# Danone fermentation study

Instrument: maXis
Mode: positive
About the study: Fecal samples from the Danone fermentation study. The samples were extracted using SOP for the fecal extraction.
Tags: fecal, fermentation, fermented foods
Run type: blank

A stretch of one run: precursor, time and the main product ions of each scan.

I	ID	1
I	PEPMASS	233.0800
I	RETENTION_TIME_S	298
mass,Intensity
105.033,19
160.989,5
170.928,4
180.903,4
209.052,13
215.022,4
216.027,5
221.099,8
229.053,8
233.077,100

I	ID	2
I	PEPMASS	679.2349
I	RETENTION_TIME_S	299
mass,Intensity
149.053,4
337.105,41
338.112,11
365.136,100
366.106,11
366.137,18
367.137,6
528.943,5
532.872,4
548.942,4

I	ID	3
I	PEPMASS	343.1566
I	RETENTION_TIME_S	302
mass,Intensity
105.034,22
111.064,5
151.995,5
162.921,4
163.075,100
164.081,19
224.014,5
318.860,4
320.099,4
325.655,4

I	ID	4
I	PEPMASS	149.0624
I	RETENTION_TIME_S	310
mass,Intensity
95.050,3
105.033,30
149.060,100

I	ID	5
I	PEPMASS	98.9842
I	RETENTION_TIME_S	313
mass,Intensity
97.008,8
98.983,100

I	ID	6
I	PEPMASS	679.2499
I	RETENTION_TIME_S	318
mass,Intensity
213.024,6
264.237,6
337.044,6
337.105,67
338.100,15
365.081,7
365.137,100
366.139,28
476.855,5
559.061,6

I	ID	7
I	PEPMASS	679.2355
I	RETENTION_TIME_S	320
mass,Intensity
181.077,7
337.103,57
338.112,9
365.085,8
365.136,100
366.138,27
367.141,9
415.019,8
503.925,8
677.443,21

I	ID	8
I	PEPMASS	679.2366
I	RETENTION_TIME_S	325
mass,Intensity
77.041,4
226.959,4
337.106,41
338.107,11
365.093,5
365.137,100
366.133,23
467.096,4
498.118,4
588.000,4

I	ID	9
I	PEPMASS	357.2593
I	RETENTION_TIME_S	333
mass,Intensity
163.076,26
224.877,9
265.892,9
290.904,9
329.062,13
339.082,8
341.268,9
355.245,9
355.284,18
357.262,100

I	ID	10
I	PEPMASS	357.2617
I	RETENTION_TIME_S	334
mass,Intensity
104.999,4
105.039,6
136.928,4
163.077,9
179.063,4
276.998,4
334.742,13
355.242,8
355.281,11
357.262,100

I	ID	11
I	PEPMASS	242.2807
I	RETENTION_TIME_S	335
mass,Intensity
85.103,4
99.051,1
101.059,1
127.153,1
165.019,1
178.956,1
188.117,2
197.014,1
224.213,1
242.284,100

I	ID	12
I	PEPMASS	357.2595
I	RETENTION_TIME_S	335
mass,Intensity
85.098,8
105.037,13
160.096,7
163.076,22
193.119,7
221.185,9
271.087,7
312.002,10
355.274,24
357.260,100

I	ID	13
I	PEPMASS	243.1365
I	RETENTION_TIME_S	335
mass,Intensity
85.100,22
113.137,4
118.922,5
123.113,7
127.146,6
216.969,5
222.121,7
230.076,8
243.136,100

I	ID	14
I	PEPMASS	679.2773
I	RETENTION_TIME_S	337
mass,Intensity
291.064,6
337.102,49
338.102,19
365.136,100
366.135,27
419.176,4
480.702,5
519.039,6
604.960,5
622.930,6

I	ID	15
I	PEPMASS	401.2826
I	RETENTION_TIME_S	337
mass,Intensity
153.946,8
212.989,7
237.023,6
316.225,7
320.000,6
373.119,8
391.082,7
399.101,8
399.312,15
401.284,100

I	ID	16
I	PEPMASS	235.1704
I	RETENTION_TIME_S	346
mass,Intensity
106.032,7
165.942,9
172.955,8
176.981,13
179.103,12
202.092,11
211.936,8
215.077,10
230.941,8
235.167,100

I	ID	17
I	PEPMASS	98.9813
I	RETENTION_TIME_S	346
mass,Intensity
74.958,7
80.974,4
87.004,12
88.003,4
97.013,7
98.984,100

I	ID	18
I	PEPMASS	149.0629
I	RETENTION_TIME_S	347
mass,Intensity
105.035,34
118.922,3
149.060,100

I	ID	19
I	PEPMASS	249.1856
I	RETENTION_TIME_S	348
mass,Intensity
87.043,8
97.104,7
117.090,5
137.058,11
170.979,11
175.992,12
194.126,10
197.041,8
245.074,8
249.187,100

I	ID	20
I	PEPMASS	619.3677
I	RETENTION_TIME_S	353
mass,Intensity
135.084,8
225.024,6
227.103,7
270.998,7
337.113,7
423.022,16
536.151,8
550.505,8
573.365,23
619.370,100

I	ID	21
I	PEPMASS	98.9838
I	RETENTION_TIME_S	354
mass,Intensity
80.971,3
96.008,10
98.983,100

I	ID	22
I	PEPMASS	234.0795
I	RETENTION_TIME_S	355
mass,Intensity
105.033,50
136.924,46
154.944,60
174.990,46
191.944,50
192.126,100
193.941,87
194.092,52
215.032,85
234.082,60

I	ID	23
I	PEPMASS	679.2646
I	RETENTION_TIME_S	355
mass,Intensity
136.918,5
221.114,4
322.813,4
336.945,4
337.105,51
338.113,7
363.183,4
365.135,100
366.141,47
498.926,5

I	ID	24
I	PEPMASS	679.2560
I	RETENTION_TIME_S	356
mass,Intensity
336.872,7
337.044,5
337.106,68
338.110,33
365.134,100
366.143,26
367.154,7
448.161,5
502.877,6
524.623,7

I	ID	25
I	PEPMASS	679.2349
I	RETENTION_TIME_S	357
mass,Intensity
117.090,3
203.919,3
337.104,37
338.108,16
365.137,100
366.138,14
367.143,4
466.954,3
506.073,4

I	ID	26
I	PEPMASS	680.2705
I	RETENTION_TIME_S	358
mass,Intensity
216.916,4
292.069,5
337.107,48
338.108,12
365.135,100
366.142,27
367.140,4
374.805,3
391.052,3
579.401,4

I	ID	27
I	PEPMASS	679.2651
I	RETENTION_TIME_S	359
mass,Intensity
129.082,3
190.202,4
337.060,4
337.106,50
337.264,3
338.109,11
365.136,100
366.136,17
507.198,4

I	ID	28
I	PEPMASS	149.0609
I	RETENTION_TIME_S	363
mass,Intensity
86.044,3
91.056,4
105.033,15
123.966,2
127.033,3
149.060,100

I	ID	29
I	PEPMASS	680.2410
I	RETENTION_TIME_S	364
mass,Intensity
228.877,5
243.102,10
321.007,6
337.104,51
338.103,6
365.137,100
366.143,11
435.087,4
482.090,4
636.087,5

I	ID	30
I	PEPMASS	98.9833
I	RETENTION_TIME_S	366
mass,Intensity
87.003,6
96.010,10
98.984,100

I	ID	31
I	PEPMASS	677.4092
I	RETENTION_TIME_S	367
mass,Intensity
136.935,5
337.108,70
338.108,12
339.102,4
362.879,5
365.084,9
365.137,100
366.138,25
525.124,4
677.409,24

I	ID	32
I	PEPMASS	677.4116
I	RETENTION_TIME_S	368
mass,Intensity
163.077,6
177.117,9
337.106,60
338.105,14
365.138,100
366.138,31
469.065,7
539.046,9
639.045,11
677.409,79

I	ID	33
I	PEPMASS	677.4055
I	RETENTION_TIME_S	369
mass,Intensity
164.930,8
323.293,6
337.106,41
338.106,14
365.138,79
366.132,11
479.083,8
480.967,6
564.984,8
677.408,100

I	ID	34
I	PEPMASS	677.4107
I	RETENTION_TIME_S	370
mass,Intensity
262.908,8
337.104,26
338.110,6
365.135,100
366.137,24
529.090,5
626.737,4
631.398,6
632.408,5
677.407,29

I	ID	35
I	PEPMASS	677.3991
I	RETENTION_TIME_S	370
mass,Intensity
164.931,8
262.906,5
271.027,5
337.105,52
338.098,7
365.137,100
366.145,19
444.836,4
497.096,5
631.402,13

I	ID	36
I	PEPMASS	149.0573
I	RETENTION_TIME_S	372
mass,Intensity
93.055,4
95.052,2
104.876,3
105.033,15
149.060,100

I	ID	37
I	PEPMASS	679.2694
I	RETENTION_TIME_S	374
mass,Intensity
337.100,37
338.074,8
338.113,19
365.073,9
365.135,100
366.136,19
382.848,7
522.228,7
663.449,7
677.407,10

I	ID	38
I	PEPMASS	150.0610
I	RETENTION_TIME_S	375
mass,Intensity
105.035,80
106.039,16
131.925,17
150.063,100

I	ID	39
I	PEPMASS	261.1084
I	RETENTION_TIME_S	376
mass,Intensity
77.036,7
132.984,11
142.940,6
164.924,9
180.012,6
195.967,9
196.028,7
244.907,8
249.049,9
261.109,100

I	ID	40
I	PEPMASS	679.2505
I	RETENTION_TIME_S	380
mass,Intensity
274.897,4
337.104,39
338.109,14
340.154,4
365.134,100
366.139,22
367.148,5
580.787,4
676.406,4
677.391,10

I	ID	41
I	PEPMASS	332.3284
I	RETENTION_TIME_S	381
mass,Intensity
81.071,8
85.029,8
105.034,6
138.987,6
149.059,100
230.145,8
268.885,8
285.907,6
302.375,6
332.325,32

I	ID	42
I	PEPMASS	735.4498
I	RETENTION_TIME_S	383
mass,Intensity
230.115,8
306.877,7
307.058,7
307.693,8
365.136,13
421.237,7
632.931,8
689.453,21
732.356,8
735.452,100

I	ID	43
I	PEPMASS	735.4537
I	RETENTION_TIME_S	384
mass,Intensity
87.046,8
168.070,7
231.149,7
553.115,6
633.413,7
634.926,9
672.174,8
689.441,15
732.513,7
735.449,100

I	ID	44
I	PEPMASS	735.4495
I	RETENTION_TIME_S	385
mass,Intensity
88.052,8
204.138,7
262.906,7
337.090,8
523.739,9
631.391,13
632.396,9
689.425,15
691.466,11
735.450,100

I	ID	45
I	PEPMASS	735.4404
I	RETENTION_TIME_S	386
mass,Intensity
164.923,7
184.056,8
342.817,7
365.131,11
402.892,8
450.847,8
538.944,7
672.072,8
689.448,17
735.450,100

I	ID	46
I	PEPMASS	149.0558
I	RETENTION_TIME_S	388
mass,Intensity
105.020,26
105.035,100
108.843,20

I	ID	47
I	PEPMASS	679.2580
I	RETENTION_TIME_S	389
mass,Intensity
226.957,7
337.102,39
365.096,9
365.135,100
366.140,47
367.141,15
407.216,7
481.555,7
632.096,7
677.413,15

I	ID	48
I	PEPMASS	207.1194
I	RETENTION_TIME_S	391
mass,Intensity
105.033,15
107.054,9
124.090,15
148.087,41
149.095,10
150.065,11
165.112,100
166.096,68
190.963,13
200.922,10

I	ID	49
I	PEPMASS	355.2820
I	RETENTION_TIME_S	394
mass,Intensity
87.028,6
95.014,8
97.094,9
105.035,11
142.950,9
214.974,9
237.115,6
274.904,6
331.300,15
355.285,100

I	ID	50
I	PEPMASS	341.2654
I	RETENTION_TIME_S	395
mass,Intensity
95.048,6
105.034,12
150.991,6
163.075,100
164.071,6
293.086,8
294.889,5
324.867,9
339.114,12
341.269,16

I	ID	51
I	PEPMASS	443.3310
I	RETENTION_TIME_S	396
mass,Intensity
87.044,12
105.036,7
142.947,11
250.961,6
308.874,7
369.173,7
380.850,11
402.806,6
432.905,6
443.332,100

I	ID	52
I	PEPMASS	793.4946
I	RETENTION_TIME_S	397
mass,Intensity
262.905,6
284.878,7
284.905,7
292.898,5
352.975,8
382.863,6
496.820,5
498.870,5
747.479,11
793.496,100

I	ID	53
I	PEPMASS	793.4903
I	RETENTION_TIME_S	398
mass,Intensity
81.070,7
369.016,6
382.862,6
424.794,7
479.079,6
747.480,20
748.485,7
789.487,6
790.587,7
793.493,100

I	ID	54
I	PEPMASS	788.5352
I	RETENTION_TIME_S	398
mass,Intensity
87.046,56
147.118,35
330.793,33
358.839,29
395.047,36
477.031,31
591.019,27
690.976,43
747.476,36
788.534,100

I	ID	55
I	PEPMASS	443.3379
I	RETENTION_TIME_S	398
mass,Intensity
101.070,8
142.950,12
163.067,6
286.900,5
288.868,7
315.050,6
333.106,10
365.038,5
400.994,8
443.335,100

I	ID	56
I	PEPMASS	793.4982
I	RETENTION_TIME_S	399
mass,Intensity
177.121,5
223.063,5
284.890,5
337.114,6
567.184,6
747.485,6
753.073,6
789.531,5
789.562,7
793.497,100

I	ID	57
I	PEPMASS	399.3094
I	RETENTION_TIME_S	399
mass,Intensity
151.071,6
174.068,6
190.950,5
198.803,7
297.025,8
298.250,6
300.896,6
310.900,8
330.801,6
399.309,100

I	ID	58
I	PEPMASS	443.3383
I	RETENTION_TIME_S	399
mass,Intensity
101.070,7
134.117,7
160.959,7
192.922,5
240.961,5
246.991,6
288.858,5
346.847,5
420.995,8
443.333,100

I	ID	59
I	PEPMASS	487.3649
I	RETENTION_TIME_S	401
mass,Intensity
121.029,7
170.079,7
199.159,8
233.083,11
326.188,8
365.133,13
373.105,7
418.882,7
466.942,10
487.360,100

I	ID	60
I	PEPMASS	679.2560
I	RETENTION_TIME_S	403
mass,Intensity
337.105,39
338.106,13
365.136,100
366.142,13
367.141,4
382.865,4
416.821,3
549.609,4
581.690,3
677.408,11
